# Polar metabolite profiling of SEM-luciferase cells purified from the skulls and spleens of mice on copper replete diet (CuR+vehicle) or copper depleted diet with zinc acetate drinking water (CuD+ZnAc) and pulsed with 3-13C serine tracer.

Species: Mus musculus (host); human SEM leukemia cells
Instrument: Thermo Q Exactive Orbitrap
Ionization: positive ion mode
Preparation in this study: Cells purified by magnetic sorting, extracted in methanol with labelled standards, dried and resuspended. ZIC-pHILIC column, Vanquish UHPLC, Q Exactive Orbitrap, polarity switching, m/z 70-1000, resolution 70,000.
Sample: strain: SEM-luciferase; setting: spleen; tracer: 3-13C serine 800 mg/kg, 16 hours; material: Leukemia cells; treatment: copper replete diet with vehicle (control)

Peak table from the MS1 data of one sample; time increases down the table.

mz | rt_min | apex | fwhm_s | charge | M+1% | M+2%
102.091 | 0.82 | 9.6e4 | 22 | - | - | -
230.135 | 0.82 | 9.4e4 | 11 | - | - | -
258.199 | 0.85 | 1.1e5 | 41 | - | - | -
725.458 | 0.85 | 1.1e5 | 9 | - | - | -
538.160 | 0.85 | 1.1e5 | 12 | - | - | -
492.375 | 0.85 | 8.9e4 | 22 | - | - | -
504.330 | 0.87 | 2.6e5 | 7 | - | - | -
336.297 | 0.87 | 1.1e5 | 50 | - | - | -
148.086 | 0.87 | 1.0e5 | 13 | - | - | -
124.112 | 0.87 | 9.5e4 | 7 | - | - | -
256.148 | 0.87 | 8.7e4 | 6 | - | - | -
465.348 | 0.89 | 1.1e5 | 34 | - | - | -
283.181 | 0.89 | 8.4e4 | 16 | - | - | -
99.055 | 0.91 | 8.3e4 | 11 | - | - | -
284.285 | 0.93 | 1.1e5 | 9 | - | - | -
282.269 | 0.93 | 9.8e4 | 48 | - | - | -
302.184 | 0.93 | 9.2e4 | 8 | - | - | -
163.075 | 0.93 | 9.1e4 | 12 | - | - | -
408.346 | 0.97 | 1.3e5 | 57 | - | - | -
215.180 | 0.97 | 1.2e5 | 16 | - | - | -
124.039 | 0.97 | 1.2e5 | 18 | - | - | -
182.080 | 0.97 | 1.1e5 | 46 | - | - | -
154.122 | 0.97 | 1.1e5 | 29 | - | - | -
433.365 | 0.97 | 1.1e5 | 14 | - | - | -
472.334 | 0.97 | 1.0e5 | 15 | - | - | -
180.174 | 0.97 | 9.4e4 | 19 | - | - | -
344.300 | 0.97 | 9.1e4 | 27 | - | - | -
152.106 | 0.97 | 8.5e4 | 13 | - | - | -
71.938 | 0.99 | 9.3e5 | 16 | - | - | -
290.874 | 0.99 | 1.3e5 | 83 | - | - | -
222.146 | 0.99 | 1.1e5 | 37 | - | - | -
133.079 | 0.99 | 1.0e5 | 41 | - | - | -
340.866 | 0.99 | 9.3e4 | 8 | - | - | -
533.259 | 0.99 | 9.0e4 | 14 | - | - | -
168.945 | 1.01 | 2.6e5 | 74 | - | - | -
98.071 | 1.03 | 7.3e5 | 7 | - | - | -
103.086 | 1.03 | 2.1e5 | 11 | - | - | -
284.197 | 1.03 | 1.6e5 | 25 | - | - | -
296.247 | 1.03 | 1.4e5 | 83 | - | - | -
210.194 | 1.03 | 1.1e5 | 13 | - | - | -
527.401 | 1.03 | 8.9e4 | 15 | - | - | -
129.065 | 1.03 | 8.6e4 | 13 | - | - | -
287.243 | 1.05 | 1.3e5 | 61 | - | - | -
222.109 | 1.05 | 1.2e5 | 49 | - | - | -
354.971 | 1.05 | 9.8e4 | 12 | - | - | -
483.379 | 1.07 | 1.3e5 | 82 | - | - | -
388.249 | 1.07 | 1.1e5 | 11 | - | - | -
236.160 | 1.07 | 9.4e4 | 19 | - | - | -
182.077 | 1.09 | 1.4e5 | 40 | - | - | -
517.322 | 1.09 | 1.2e5 | 11 | - | - | -
309.215 | 1.09 | 1.1e5 | 43 | - | - | -
140.106 | 1.09 | 1.1e5 | 15 | - | - | -
224.125 | 1.09 | 9.6e4 | 12 | - | - | -
283.181 | 1.11 | 1.1e5 | 22 | - | - | -
147.091 | 1.11 | 1.1e5 | 84 | - | - | -
179.060 | 1.11 | 1.1e5 | 26 | - | - | -
411.133 | 1.11 | 9.6e4 | 8 | - | - | -
126.102 | 1.13 | 4.6e5 | 16 | - | - | -
138.102 | 1.13 | 1.7e5 | 15 | - | - | -
377.307 | 1.13 | 1.3e5 | 64 | - | - | -
184.919 | 1.13 | 1.3e5 | 68 | - | - | -
278.111 | 1.13 | 9.4e4 | 12 | - | - | -
164.143 | 1.13 | 9.3e4 | 61 | - | - | -
647.352 | 1.13 | 9.3e4 | 8 | - | - | -
746.532 | 1.13 | 9.1e4 | 13 | - | - | -
221.014 | 1.13 | 8.4e4 | 12 | - | - | -
78.955 | 1.15 | 2.4e5 | 81 | - | - | -
437.320 | 1.15 | 1.0e5 | 7 | - | - | -
240.155 | 1.15 | 9.4e4 | 6 | - | - | -
326.291 | 1.15 | 9.3e4 | 21 | - | - | -
272.178 | 1.15 | 8.5e4 | 29 | - | - | -
160.901 | 1.17 | 2.2e5 | 81 | - | - | -
301.129 | 1.17 | 1.6e5 | 64 | - | - | -
146.925 | 1.17 | 1.6e5 | 44 | - | - | -
360.221 | 1.17 | 1.1e5 | 19 | - | - | -
433.306 | 1.17 | 1.0e5 | 28 | - | - | -
272.214 | 1.17 | 1.0e5 | 11 | - | - | -
449.341 | 1.17 | 8.7e4 | 19 | - | - | -
86.060 | 1.22 | 1.0e5 | 29 | - | - | -
140.081 | 1.24 | 1.2e6 | 5 | - | - | -
137.082 | 1.24 | 1.1e6 | 5 | - | - | -
73.076 | 1.24 | 1.0e6 | 5 | - | - | -
122.071 | 1.24 | 1.0e6 | 5 | - | - | -
151.097 | 1.24 | 8.7e5 | 5 | - | - | -
154.097 | 1.24 | 8.4e5 | 5 | - | - | -
179.092 | 1.24 | 7.1e5 | 8 | - | - | -
136.086 | 1.24 | 6.8e5 | 5 | - | - | -
163.097 | 1.24 | 6.7e5 | 5 | - | - | -
149.082 | 1.24 | 5.6e5 | 6 | - | - | -
165.113 | 1.24 | 5.4e5 | 5 | - | - | -
175.097 | 1.24 | 5.0e5 | 7 | - | - | -
152.081 | 1.24 | 4.9e5 | 5 | - | - | -
166.097 | 1.24 | 4.7e5 | 5 | - | - | -
138.066 | 1.24 | 4.5e5 | 5 | - | - | -
97.076 | 1.24 | 4.4e5 | 15 | - | - | -
138.102 | 1.24 | 4.0e5 | 6 | - | - | -
207.122 | 1.24 | 3.9e5 | 5 | - | - | -
145.097 | 1.24 | 3.8e5 | 6 | - | - | -
150.102 | 1.24 | 3.4e5 | 9 | - | - | -
125.082 | 1.24 | 3.4e5 | 15 | - | - | -
117.065 | 1.24 | 3.4e5 | 7 | - | - | -
148.086 | 1.24 | 3.3e5 | 6 | - | - | -
126.066 | 1.24 | 3.1e5 | 5 | - | - | -
115.086 | 1.24 | 2.8e5 | 15 | - | - | -
127.086 | 1.24 | 2.2e5 | 22 | - | - | -
143.081 | 1.24 | 2.2e5 | 12 | - | - | -
228.119 | 1.24 | 1.7e5 | 23 | - | - | -
230.135 | 1.24 | 1.7e5 | 40 | - | - | -
114.066 | 1.24 | 1.5e5 | 29 | - | - | -
299.150 | 1.24 | 1.4e5 | 19 | - | - | -
502.318 | 1.24 | 9.5e4 | 12 | - | - | -
258.199 | 1.26 | 1.2e5 | 25 | - | - | -
163.075 | 1.26 | 1.1e5 | 15 | - | - | -
128.106 | 1.28 | 1.0e5 | 35 | - | - | -
173.136 | 1.28 | 9.4e4 | 49 | - | - | -
337.017 | 1.30 | 1.3e5 | 18 | - | - | -
328.991 | 1.30 | 1.1e5 | 13 | - | - | -
302.221 | 1.30 | 1.0e5 | 19 | - | - | -
80.948 | 1.30 | 9.6e4 | 15 | - | - | -
216.156 | 1.30 | 9.4e4 | 30 | - | - | -
651.438 | 1.30 | 9.0e4 | 9 | - | - | -
753.488 | 1.30 | 8.8e4 | 16 | - | - | -
250.172 | 1.32 | 4.4e5 | 67 | - | - | -
234.913 | 1.32 | 3.7e5 | 90 | - | - | -
298.335 | 1.32 | 2.4e5 | 43 | - | - | -
369.365 | 1.32 | 1.3e5 | 20 | - | - | -
140.106 | 1.32 | 9.8e4 | 9 | - | - | -
228.155 | 1.32 | 9.4e4 | 40 | - | - | -
270.235 | 1.32 | 8.4e4 | 27 | - | - | -
385.159 | 1.34 | 2.1e5 | 49 | - | - | -
408.286 | 1.34 | 2.0e5 | 63 | - | - | -
458.281 | 1.34 | 1.8e5 | 41 | - | - | -
518.223 | 1.34 | 1.4e5 | 62 | - | - | -
256.169 | 1.34 | 1.3e5 | 68 | - | - | -
200.127 | 1.34 | 1.1e5 | 20 | - | - | -
445.309 | 1.34 | 1.1e5 | 74 | - | - | -
368.148 | 1.34 | 1.1e5 | 7 | - | - | -
152.106 | 1.34 | 1.0e5 | 16 | - | - | -
102.091 | 1.34 | 9.2e4 | 22 | - | - | -
259.081 | 1.34 | 9.0e4 | 29 | - | - | -
448.265 | 1.34 | 8.7e4 | 14 | - | - | -
647.352 | 1.34 | 8.6e4 | 11 | - | - | -
371.144 | 1.36 | 3.8e5 | 56 | 1 | 22 | -
266.165 | 1.36 | 2.0e5 | 51 | - | - | -
181.158 | 1.36 | 1.3e5 | 65 | - | - | -
411.336 | 1.36 | 1.1e5 | 11 | - | - | -
439.357 | 1.36 | 1.1e5 | 18 | - | - | -
135.080 | 1.36 | 1.1e5 | 35 | - | - | -
372.219 | 1.36 | 1.0e5 | 12 | - | - | -
277.190 | 1.36 | 1.0e5 | 53 | - | - | -
142.086 | 1.36 | 9.6e4 | 34 | - | - | -
183.137 | 1.36 | 9.4e4 | 28 | - | - | -
416.326 | 1.36 | 8.6e4 | 8 | - | - | -
71.939 | 1.38 | 1.1e6 | 26 | - | - | -
71.938 | 1.38 | 8.5e5 | 15 | - | - | -
147.080 | 1.38 | 1.2e5 | 20 | - | - | -
502.214 | 1.38 | 1.1e5 | 30 | - | - | -
169.169 | 1.38 | 1.1e5 | 54 | - | - | -
368.406 | 1.38 | 1.0e5 | 29 | - | - | -
527.402 | 1.38 | 9.7e4 | 18 | - | - | -
571.428 | 1.38 | 9.4e4 | 9 | - | - | -
250.886 | 1.40 | 1.8e5 | 89 | - | - | -
432.255 | 1.40 | 1.3e5 | 70 | - | - | -
336.297 | 1.40 | 1.2e5 | 21 | - | - | -
600.434 | 1.40 | 1.2e5 | 9 | - | - | -
234.181 | 1.40 | 9.6e4 | 22 | - | - | -
290.231 | 1.42 | 1.3e5 | 58 | - | - | -
284.197 | 1.42 | 9.2e4 | 6 | - | - | -
112.112 | 1.42 | 9.0e4 | 25 | - | - | -
343.115 | 1.42 | 8.9e4 | 16 | - | - | -
170.153 | 1.42 | 8.7e4 | 16 | - | - | -
285.281 | 1.42 | 8.6e4 | 13 | - | - | -
210.111 | 1.44 | 9.0e4 | 16 | - | - | -
357.130 | 1.46 | 3.2e5 | 57 | - | - | -
429.363 | 1.46 | 1.2e5 | 62 | - | - | -
213.158 | 1.46 | 9.1e4 | 13 | - | - | -
442.338 | 1.48 | 1.5e5 | 91 | - | - | -
154.122 | 1.50 | 9.0e4 | 22 | - | - | -
152.034 | 1.54 | 1.2e5 | 35 | - | - | -
137.096 | 1.54 | 9.1e4 | 7 | - | - | -
114.066 | 1.56 | 8.6e4 | 9 | - | - | -
175.097 | 1.57 | 1.4e5 | 11 | - | - | -
354.971 | 1.57 | 8.4e4 | 8 | - | - | -
435.194 | 1.59 | 1.8e5 | 42 | - | - | -
139.086 | 1.59 | 1.3e5 | 19 | - | - | -
156.076 | 1.59 | 1.1e5 | 7 | - | - | -
74.098 | 1.59 | 9.4e4 | 8 | - | - | -
71.938 | 1.61 | 7.8e5 | 9 | - | - | -
98.071 | 1.63 | 1.2e6 | 7 | - | - | -
128.118 | 1.63 | 3.4e5 | 19 | - | - | -
840.544 | 1.65 | 7.9e5 | 9 | 1 | 51 | -
603.500 | 1.65 | 5.8e5 | 12 | 1 | 46 | -
885.519 | 1.65 | 4.0e5 | 10 | 1 | 71 | -
858.496 | 1.65 | 3.4e5 | 10 | - | - | -
675.643 | 1.65 | 3.4e5 | 6 | - | - | -
884.514 | 1.65 | 2.6e5 | 7 | - | - | -
605.515 | 1.65 | 2.5e5 | 6 | - | - | -
863.534 | 1.65 | 2.5e5 | 6 | - | - | -
337.260 | 1.65 | 2.4e5 | 8 | - | - | -
907.502 | 1.65 | 2.3e5 | 8 | - | - | -
339.273 | 1.65 | 2.2e5 | 8 | - | - | -
902.547 | 1.67 | 9.7e5 | 10 | 1 | 65 | -
577.485 | 1.67 | 9.1e5 | 8 | 1 | 42 | -
887.535 | 1.67 | 9.0e5 | 9 | 1 | 63 | 27
810.494 | 1.67 | 7.3e5 | 12 | 1 | 49 | -
834.496 | 1.67 | 6.9e5 | 8 | 1 | 56 | -
816.543 | 1.67 | 6.4e5 | 8 | - | - | -
771.484 | 1.67 | 5.3e5 | 9 | 1 | 43 | -
876.530 | 1.67 | 5.1e5 | 10 | - | - | -
429.264 | 1.67 | 4.5e5 | 6 | - | - | -
762.498 | 1.67 | 4.3e5 | 10 | 1 | 51 | -
599.469 | 1.67 | 3.2e5 | 7 | - | - | -
859.501 | 1.67 | 3.1e5 | 7 | - | - | -
601.484 | 1.67 | 2.9e5 | 9 | - | - | -
799.514 | 1.67 | 2.2e5 | 5 | - | - | -
575.469 | 1.67 | 1.9e5 | 5 | - | - | -
930.398 | 1.69 | 9.5e5 | 8 | 1 | 56 | -
943.395 | 1.69 | 6.0e5 | 8 | 1 | 58 | -
776.525 | 1.69 | 4.2e5 | 16 | 1 | 78 | -
786.495 | 1.69 | 4.2e5 | 14 | 1 | 57 | -
385.254 | 1.69 | 3.4e5 | 12 | - | - | -
918.344 | 1.69 | 2.9e5 | 7 | - | - | -
860.514 | 1.69 | 2.9e5 | 7 | 1 | 70 | -
862.528 | 1.69 | 2.7e5 | 6 | - | - | -
87.174 | 1.71 | 9.4e5 | 24 | - | - | -
84.507 | 1.71 | 8.2e5 | 6 | - | - | -
880.560 | 1.71 | 7.3e5 | 13 | 1 | 63 | -
87.174 | 1.71 | 5.5e5 | 6 | - | - | -
885.339 | 1.71 | 4.9e5 | 10 | - | - | -
732.308 | 1.71 | 4.5e5 | 11 | - | - | -
784.479 | 1.71 | 3.6e5 | 10 | 1 | 73 | -
775.515 | 1.71 | 3.4e5 | 9 | - | - | -
792.522 | 1.73 | 1.0e6 | 32 | 1 | 57 | -
805.524 | 1.73 | 8.6e5 | 60 | - | - | -
748.495 | 1.73 | 6.9e5 | 20 | 1 | 77 | -
625.485 | 1.73 | 4.4e5 | 8 | - | - | -
676.269 | 1.73 | 4.3e5 | 11 | - | - | -
355.323 | 1.73 | 3.8e5 | 12 | - | - | -
541.083 | 1.73 | 3.6e5 | 16 | - | - | -
774.511 | 1.73 | 3.6e5 | 8 | - | - | -
721.326 | 1.73 | 3.5e5 | 6 | - | - | -
682.330 | 1.73 | 3.2e5 | 7 | - | - | -
92.732 | 1.73 | 2.4e5 | 5 | - | - | -
852.528 | 1.73 | 2.3e5 | 7 | - | - | -
658.475 | 1.73 | 2.2e5 | 9 | - | - | -
90.066 | 1.75 | 1.1e6 | 23 | - | - | -
674.253 | 1.75 | 9.2e5 | 11 | - | - | -
719.311 | 1.75 | 8.1e5 | 11 | 1 | 35 | -
878.542 | 1.75 | 7.8e5 | 16 | 1 | 57 | -
794.534 | 1.75 | 7.6e5 | 13 | - | - | -
90.064 | 1.75 | 7.1e5 | 21 | - | - | -
716.489 | 1.75 | 6.4e5 | 32 | - | - | -
87.509 | 1.75 | 4.9e5 | 26 | - | - | -
90.176 | 1.75 | 4.6e5 | 18 | - | - | -
800.583 | 1.75 | 3.9e5 | 11 | - | - | -
483.034 | 1.75 | 3.8e5 | 17 | - | - | -
443.279 | 1.75 | 3.6e5 | 17 | - | - | -
760.480 | 1.75 | 3.4e5 | 8 | - | - | -
654.297 | 1.75 | 3.0e5 | 6 | - | - | -
538.485 | 1.75 | 3.0e5 | 7 | - | - | -
658.258 | 1.75 | 2.8e5 | 6 | - | - | -
89.728 | 1.75 | 2.8e5 | 9 | - | - | -
719.432 | 1.75 | 2.3e5 | 6 | - | - | -
84.507 | 1.77 | 1.2e6 | 24 | - | - | -
718.541 | 1.77 | 1.2e6 | 26 | 1 | 54 | -
792.558 | 1.77 | 1.0e6 | 26 | 1 | 50 | -
774.567 | 1.77 | 9.9e5 | 28 | 1 | 49 | -
420.309 | 1.77 | 9.5e5 | 25 | - | - | -
436.316 | 1.77 | 8.5e5 | 25 | 1 | 34 | -
87.511 | 1.77 | 6.8e5 | 24 | - | - | -
87.091 | 1.77 | 6.7e5 | 11 | - | - | -
721.559 | 1.77 | 6.7e5 | 22 | - | - | -
469.949 | 1.77 | 6.5e5 | 31 | - | - | -
87.061 | 1.77 | 6.5e5 | 26 | - | - | -
128.118 | 1.77 | 6.4e5 | 13 | - | - | -
842.607 | 1.77 | 5.8e5 | 60 | - | - | -
862.598 | 1.77 | 5.8e5 | 36 | 1 | 60 | -
718.504 | 1.77 | 5.7e5 | 30 | - | - | -
672.237 | 1.77 | 5.2e5 | 11 | - | - | -
87.285 | 1.77 | 5.1e5 | 24 | - | - | -
691.280 | 1.77 | 4.9e5 | 8 | - | - | -
735.307 | 1.77 | 4.5e5 | 9 | - | - | -
882.573 | 1.77 | 4.1e5 | 11 | - | - | -
720.520 | 1.77 | 3.6e5 | 10 | - | - | -
700.494 | 1.77 | 2.4e5 | 6 | - | - | -
796.552 | 1.79 | 9.6e5 | 32 | 1 | 62 | -
741.492 | 1.79 | 9.5e5 | 18 | - | - | -
84.620 | 1.79 | 9.3e5 | 23 | - | - | -
840.592 | 1.79 | 8.6e5 | 18 | 1 | 42 | -
89.842 | 1.79 | 8.3e5 | 28 | - | - | -
87.063 | 1.79 | 8.2e5 | 26 | - | - | -
706.557 | 1.79 | 7.6e5 | 16 | - | - | -
87.287 | 1.79 | 7.0e5 | 26 | - | - | -
84.618 | 1.79 | 7.0e5 | 22 | - | - | -
585.192 | 1.79 | 6.9e5 | 25 | - | - | -
84.396 | 1.79 | 6.9e5 | 28 | - | - | -
89.618 | 1.79 | 6.7e5 | 28 | - | - | -
828.520 | 1.79 | 6.5e5 | 54 | - | - | -
90.177 | 1.79 | 6.3e5 | 30 | - | - | -
771.538 | 1.79 | 6.1e5 | 17 | - | - | -
820.588 | 1.79 | 6.0e5 | 17 | 1 | 40 | -
866.503 | 1.79 | 5.9e5 | 14 | - | - | -
89.616 | 1.79 | 5.3e5 | 29 | - | - | -
84.395 | 1.79 | 5.3e5 | 30 | - | - | -
89.840 | 1.79 | 5.1e5 | 24 | - | - | -
89.953 | 1.79 | 3.9e5 | 16 | - | - | -
822.605 | 1.79 | 3.9e5 | 9 | - | - | -
742.540 | 1.79 | 3.9e5 | 18 | - | - | -
868.624 | 1.79 | 3.8e5 | 11 | - | - | -
89.729 | 1.79 | 3.7e5 | 9 | - | - | -
464.768 | 1.79 | 3.6e5 | 9 | - | - | -
89.952 | 1.79 | 3.5e5 | 10 | - | - | -
81.394 | 1.79 | 3.3e5 | 7 | - | - | -
700.539 | 1.79 | 3.0e5 | 14 | - | - | -
452.368 | 1.79 | 2.8e5 | 8 | - | - | -
728.525 | 1.79 | 2.7e5 | 13 | - | - | -
85.398 | 1.79 | 2.5e5 | 6 | - | - | -
730.505 | 1.81 | 8.8e5 | 25 | 1 | 47 | -
442.256 | 1.81 | 8.7e5 | 16 | 2 | 36 | -
462.940 | 1.81 | 6.7e5 | 17 | - | - | -
892.949 | 1.81 | 5.8e5 | 17 | 1 | 56 | -
484.355 | 1.81 | 5.4e5 | 23 | - | - | -
508.934 | 1.81 | 5.4e5 | 28 | - | - | -
755.509 | 1.81 | 3.9e5 | 8 | - | - | -
461.332 | 1.81 | 3.0e5 | 18 | - | - | -
614.450 | 1.81 | 2.6e5 | 16 | - | - | -
239.123 | 1.82 | 1.2e6 | 23 | - | - | -
184.072 | 1.82 | 9.6e5 | 25 | - | - | -
340.232 | 1.82 | 9.4e5 | 16 | - | - | -
87.398 | 1.82 | 8.4e5 | 31 | - | - | -
369.219 | 1.82 | 8.1e5 | 17 | - | - | -
299.150 | 1.82 | 5.7e5 | 17 | - | - | -
312.314 | 1.82 | 5.2e5 | 19 | - | - | -
384.752 | 1.82 | 4.4e5 | 9 | - | - | -
300.188 | 1.82 | 4.4e5 | 16 | - | - | -
508.289 | 1.82 | 3.9e5 | 9 | - | - | -
556.408 | 1.82 | 3.8e5 | 21 | - | - | -
441.762 | 1.82 | 3.6e5 | 10 | - | - | -
293.165 | 1.82 | 3.5e5 | 14 | - | - | -
675.510 | 1.82 | 3.4e5 | 6 | - | - | -
392.235 | 1.82 | 3.3e5 | 8 | - | - | -
864.595 | 1.82 | 3.1e5 | 10 | - | - | -
78.173 | 1.82 | 3.1e5 | 10 | - | - | -
295.179 | 1.82 | 2.9e5 | 5 | - | - | -
822.473 | 1.84 | 8.5e5 | 16 | 1 | 62 | -
701.524 | 1.84 | 8.2e5 | 23 | - | - | -
464.267 | 1.84 | 7.0e5 | 15 | - | - | -
486.279 | 1.84 | 5.5e5 | 14 | - | - | -
78.174 | 1.84 | 4.6e5 | 16 | - | - | -
333.153 | 1.84 | 3.5e5 | 5 | - | - | -
357.198 | 1.84 | 3.3e5 | 7 | - | - | -
209.115 | 1.84 | 2.8e5 | 8 | - | - | -
778.541 | 1.84 | 2.7e5 | 14 | - | - | -
352.143 | 1.86 | 1.1e6 | 15 | - | - | -
352.289 | 1.86 | 7.0e5 | 25 | - | - | -
505.381 | 1.86 | 6.5e5 | 29 | - | - | -
420.247 | 1.86 | 5.6e5 | 19 | - | - | -
328.991 | 1.86 | 5.4e5 | 16 | - | - | -
811.637 | 1.86 | 5.0e5 | 33 | - | - | -
335.265 | 1.86 | 4.6e5 | 17 | - | - | -
380.172 | 1.88 | 1.0e6 | 11 | - | - | -
477.350 | 1.88 | 9.2e5 | 24 | - | - | -
813.650 | 1.88 | 8.3e5 | 33 | - | - | -
440.332 | 1.88 | 7.9e5 | 25 | - | - | -
818.606 | 1.88 | 6.3e5 | 23 | - | - | -
343.171 | 1.88 | 4.8e5 | 8 | - | - | -
463.338 | 1.88 | 4.6e5 | 19 | - | - | -
694.890 | 1.90 | 1.1e6 | 18 | - | - | -
558.165 | 1.90 | 8.0e5 | 29 | - | - | -
291.243 | 1.90 | 7.2e5 | 25 | - | - | -
426.247 | 1.90 | 6.7e5 | 17 | - | - | -
380.318 | 1.90 | 6.4e5 | 30 | - | - | -
326.994 | 1.90 | 6.3e5 | 23 | - | - | -
844.623 | 1.90 | 5.1e5 | 23 | - | - | -
322.245 | 1.90 | 4.8e5 | 30 | - | - | -
294.216 | 1.90 | 4.1e5 | 15 | - | - | -
512.382 | 1.90 | 4.0e5 | 17 | - | - | -
453.342 | 1.90 | 3.8e5 | 16 | - | - | -
702.530 | 1.90 | 3.7e5 | 9 | - | - | -
269.203 | 1.90 | 3.3e5 | 15 | - | - | -
470.941 | 1.90 | 3.0e5 | 13 | - | - | -
716.401 | 1.92 | 1.1e6 | 23 | 2 | 88 | -
336.296 | 1.92 | 8.5e5 | 24 | - | - | -
484.919 | 1.92 | 8.0e5 | 32 | - | - | -
396.310 | 1.92 | 6.9e5 | 23 | - | - | -
445.764 | 1.92 | 6.6e5 | 21 | - | - | -
502.010 | 1.92 | 6.1e5 | 22 | - | - | -
868.481 | 1.92 | 6.0e5 | 15 | - | - | -
509.278 | 1.92 | 4.5e5 | 15 | - | - | -
780.558 | 1.92 | 4.4e5 | 20 | - | - | -
562.116 | 1.92 | 4.1e5 | 21 | - | - | -
350.310 | 1.92 | 4.0e5 | 29 | - | - | -
384.276 | 1.92 | 4.0e5 | 14 | - | - | -
293.186 | 1.92 | 3.9e5 | 13 | - | - | -
527.627 | 1.92 | 3.9e5 | 9 | - | - | -
368.245 | 1.92 | 3.8e5 | 7 | - | - | -
382.276 | 1.92 | 3.5e5 | 15 | - | - | -
785.462 | 1.94 | 5.7e5 | 20 | - | - | -
528.377 | 1.94 | 5.0e5 | 19 | - | - | -
468.360 | 1.94 | 3.9e5 | 21 | - | - | -
